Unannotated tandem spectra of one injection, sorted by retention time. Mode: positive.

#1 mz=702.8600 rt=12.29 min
87.044,2  90.977,42
158.964,49  226.952,100
227.955,4  294.938,5
362.926,19  430.914,5

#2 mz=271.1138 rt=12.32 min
75.971,2  90.977,3
107.061,2  124.087,3
135.003,55  148.087,3
149.071,2  162.998,15
225.110,4  230.140,44
231.124,18  254.248,13
271.115,100

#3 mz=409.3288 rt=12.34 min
77.885,1  79.989,1
90.977,2  92.985,1
116.053,6  172.115,9
173.120,1  180.028,1
409.328,100

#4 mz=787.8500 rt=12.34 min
87.044,19  89.060,2
90.977,42  107.967,24
115.076,3  154.123,2
158.964,60  175.954,3
226.952,100  243.942,27
273.022,2  311.930,4
362.928,15  379.916,10
430.916,3  447.904,11

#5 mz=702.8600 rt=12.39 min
87.044,3  90.977,37
158.964,48  159.968,2
226.952,100  227.955,5
294.939,5  362.927,23
363.931,1  430.915,3

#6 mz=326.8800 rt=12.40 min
90.977,100  91.980,1
123.941,1  158.964,12

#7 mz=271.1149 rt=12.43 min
90.976,2  124.087,3
135.003,59  148.087,4
149.071,8  162.998,14
212.791,2  225.109,4
230.140,54  231.124,16
254.248,11  271.115,100

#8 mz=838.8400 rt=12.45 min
87.044,4  90.977,28
158.964,45  226.952,100
227.956,4  294.939,6
362.927,24  363.930,2
430.914,20  431.918,1
498.905,2

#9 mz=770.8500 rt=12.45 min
90.977,32  158.964,49
226.952,100  227.955,4
294.939,4  362.927,20
430.914,10

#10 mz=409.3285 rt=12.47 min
90.977,1  108.967,1
116.053,6  156.138,2
172.115,8  173.121,1
409.328,100

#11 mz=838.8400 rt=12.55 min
87.044,3  90.977,26
158.964,43  226.952,100
227.955,3  294.938,4
362.927,28  363.930,2
430.913,23  498.903,2

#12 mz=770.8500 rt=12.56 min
90.977,39  158.964,50
226.952,100  227.956,3
294.940,4  362.927,22
430.913,11

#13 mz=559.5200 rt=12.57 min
86.924,1  90.977,2
103.913,1  135.003,1
162.998,1  218.920,1
226.951,1  233.190,3
298.834,1  524.553,1
559.518,100

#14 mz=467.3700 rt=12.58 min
77.979,1  89.060,2
90.977,2  109.102,1
122.042,1  123.118,1
128.157,1  128.953,1
171.138,1  264.892,1
358.868,1  385.180,2
404.729,1  467.371,100

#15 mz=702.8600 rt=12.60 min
87.044,3  90.977,38
158.964,48  159.968,1
226.952,100  227.955,4
294.939,4  362.926,18
363.930,1  430.915,4

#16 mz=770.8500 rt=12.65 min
90.977,34  158.964,45
226.952,100  227.954,3
294.938,3  362.926,24
363.930,2  430.914,11
606.449,5  607.456,3

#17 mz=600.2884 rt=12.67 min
85.065,6  89.060,2
90.977,28  91.927,2
95.085,2  107.085,2
107.967,15  121.101,2
149.096,2  158.964,20
163.074,3  166.123,9
175.955,2  226.952,29
227.954,5  228.956,2
243.942,14  381.205,2
472.376,100  473.379,36
508.271,2  600.289,21

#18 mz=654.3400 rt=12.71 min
87.044,5  90.093,4
90.977,11  148.924,4
156.892,4  158.965,6
162.998,5  166.123,6
226.952,6  308.214,5
491.369,5  517.339,5
519.260,97  526.422,51
527.426,15  536.177,5
606.223,6  654.334,100

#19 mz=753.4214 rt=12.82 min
87.044,16  90.977,6
115.933,1  119.048,1
158.964,2  168.903,1
226.952,3  236.002,1
494.252,1  685.436,100
686.439,58  686.532,1

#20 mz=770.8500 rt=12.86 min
90.977,33  109.076,2
110.071,2  158.964,50
226.952,100  227.955,5
294.939,4  362.927,22
430.914,13

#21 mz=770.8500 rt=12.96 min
90.977,37  158.964,50
159.968,2  226.952,100
227.955,4  294.937,4
362.926,26  363.930,2
430.914,11

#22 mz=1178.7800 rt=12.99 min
90.977,28  158.964,42
224.144,2  226.951,100
227.956,3  294.938,3
308.728,3  313.979,3
362.928,23  430.915,24
498.903,3  566.893,5
670.789,3  1001.593,3

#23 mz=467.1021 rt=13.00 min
89.059,6  90.977,4
133.086,4  285.794,4
292.875,4  385.178,6
467.102,100

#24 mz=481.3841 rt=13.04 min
84.090,1  86.949,1
88.081,1  89.059,1
90.977,20  107.967,25
123.941,1  140.960,1
158.964,6  175.954,5
177.113,1  215.052,1
226.952,2  243.943,2
291.339,1  372.167,2
373.169,1  481.387,100

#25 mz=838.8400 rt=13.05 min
76.872,1  87.044,3
90.977,34  107.967,8
158.964,46  184.000,2
199.148,2  226.952,100
243.942,4  294.938,3
362.926,22  402.910,2
430.914,26  489.494,2
498.908,2  529.179,2
587.942,2  604.143,2
614.381,2  825.825,2

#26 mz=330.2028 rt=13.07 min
83.061,11  84.045,2
90.977,3  107.060,2
124.087,83  125.071,5
125.091,5  148.087,16
149.091,1  165.114,78
166.098,22  166.117,7
167.102,2  189.114,2
190.097,2  207.124,100
208.127,14  220.935,1
230.140,6  231.124,3
272.149,1  330.202,2

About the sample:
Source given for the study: environmental samples
MS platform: Q Exactive
Preparation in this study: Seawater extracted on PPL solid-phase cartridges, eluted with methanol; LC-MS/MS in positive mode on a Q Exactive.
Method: positive mode
Extract: PPL solid-phase extraction
Material: seawater dissolved organic matter
Dataset: Marine DOM Hawaii K-Bay Survey
Tags: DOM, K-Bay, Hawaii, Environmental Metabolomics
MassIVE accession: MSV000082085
